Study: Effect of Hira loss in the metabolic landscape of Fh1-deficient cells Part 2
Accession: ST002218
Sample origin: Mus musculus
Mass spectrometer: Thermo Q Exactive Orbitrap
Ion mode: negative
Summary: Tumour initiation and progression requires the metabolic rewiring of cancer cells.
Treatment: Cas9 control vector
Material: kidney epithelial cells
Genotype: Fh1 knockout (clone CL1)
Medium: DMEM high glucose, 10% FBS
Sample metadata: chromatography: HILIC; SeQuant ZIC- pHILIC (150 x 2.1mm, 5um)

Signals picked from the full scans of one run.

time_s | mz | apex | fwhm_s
1144 | 129.056 | 3.3e5 | 106
1144 | 158.944 | 2.2e5 | 271
1146 | 117.019 | 4.3e5 | 19
1146 | 264.908 | 1.8e5 | 80
1147 | 128.035 | 1.0e6 | 15
1150 | 224.916 | 2.7e5 | 109
1151 | 98.025 | 6.7e5 | 9
1152 | 266.929 | 1.3e5 | 134
1152 | 78.959 | 1.0e5 | 40
1155 | 73.030 | 6.4e5 | 14
1155 | 80.965 | 2.5e5 | 18
1155 | 330.881 | 1.1e5 | 63
1157 | 129.092 | 1.1e6 | 50
1157 | 90.971 | 2.5e5 | 58
1161 | 117.019 | 4.7e5 | 9
1161 | 83.025 | 1.1e5 | 10
1166 | 94.993 | 8.8e5 | 39
1166 | 246.930 | 1.0e5 | 129
1169 | 128.035 | 1.0e6 | 26
1170 | 180.958 | 1.1e5 | 147
1173 | 143.916 | 3.8e5 | 5
1173 | 75.009 | 2.6e5 | 50
1173 | 99.926 | 1.3e5 | 5
1174 | 140.966 | 1.1e5 | 127
1174 | 142.051 | 9.4e4 | 27
1175 | 94.993 | 9.0e5 | 5
1176 | 338.989 | 8.4e4 | 152
1178 | 98.025 | 7.0e5 | 6
1184 | 98.025 | 7.4e5 | 18
1184 | 85.030 | 3.9e5 | 78
1184 | 78.959 | 9.1e4 | 6
1185 | 127.015 | 2.4e5 | 138
1191 | 117.019 | 4.8e5 | 35
1191 | 90.971 | 2.7e5 | 37
1191 | 74.994 | 9.9e4 | 148
1191 | 78.959 | 8.7e4 | 12
1192 | 109.041 | 2.4e5 | 97
1192 | 106.041 | 1.7e5 | 8
1192 | 83.025 | 1.3e5 | 5
1192 | 136.052 | 1.1e5 | 6
1193 | 116.929 | 7.3e5 | 74
1193 | 116.035 | 1.5e5 | 120
1193 | 310.878 | 1.3e5 | 5
1193 | 182.931 | 9.6e4 | 9
1193 | 160.949 | 9.1e4 | 6
1193 | 117.929 | 8.5e4 | 114
1198 | 200.958 | 1.4e5 | 188
1200 | 222.915 | 9.5e4 | 221
1201 | 98.025 | 7.2e5 | 9
1201 | 73.030 | 6.3e5 | 35
1201 | 142.051 | 9.9e4 | 129
1202 | 125.036 | 8.6e4 | 73
1207 | 117.019 | 4.8e5 | 9
1207 | 80.965 | 2.5e5 | 51
1211 | 118.009 | 8.2e4 | 182
1214 | 73.030 | 6.9e5 | 25
1214 | 117.019 | 4.6e5 | 13
1214 | 78.959 | 9.8e4 | 11
1215 | 89.025 | 1.0e6 | 96
1215 | 129.056 | 3.3e5 | 34
1216 | 156.949 | 9.2e4 | 119
1220 | 334.897 | 1.4e5 | 8
1220 | 400.868 | 9.6e4 | 11
1221 | 91.040 | 3.7e5 | 204
1221 | 80.965 | 2.5e5 | 10
1222 | 94.993 | 1.1e6 | 52
1225 | 128.035 | 1.0e6 | 61
1225 | 117.019 | 4.9e5 | 8
1226 | 98.025 | 7.4e5 | 25
1228 | 120.972 | 2.3e5 | 175
1229 | 134.986 | 9.6e4 | 126
1233 | 94.993 | 1.1e6 | 27
1234 | 73.030 | 6.7e5 | 18
1234 | 96.009 | 2.9e5 | 78
1236 | 191.020 | 2.8e5 | 80
1239 | 117.019 | 4.9e5 | 11
1239 | 78.959 | 8.7e4 | 25
1240 | 89.025 | 9.7e5 | 110
1240 | 129.056 | 3.1e5 | 15
1242 | 75.009 | 2.5e5 | 59
1242 | 99.926 | 1.2e5 | 5
1243 | 80.965 | 2.6e5 | 31
1244 | 117.019 | 5.0e5 | 8
1244 | 172.970 | 1.1e5 | 128
1244 | 114.952 | 1.0e5 | 133
1244 | 224.166 | 8.9e4 | 55
1245 | 98.025 | 7.1e5 | 18
1247 | 156.943 | 1.3e5 | 215
1248 | 128.035 | 1.0e6 | 31
1253 | 129.056 | 3.3e5 | 19
1254 | 96.970 | 1.1e6 | 9
1254 | 117.019 | 4.9e5 | 8
1254 | 101.024 | 3.6e5 | 213
1256 | 78.959 | 8.1e4 | 100
1257 | 98.025 | 7.6e5 | 5
1258 | 94.993 | 9.8e5 | 9
1259 | 117.019 | 4.8e5 | 5
1262 | 96.970 | 1.1e6 | 23
1262 | 80.965 | 2.3e5 | 6
1266 | 143.916 | 1.7e5 | 8
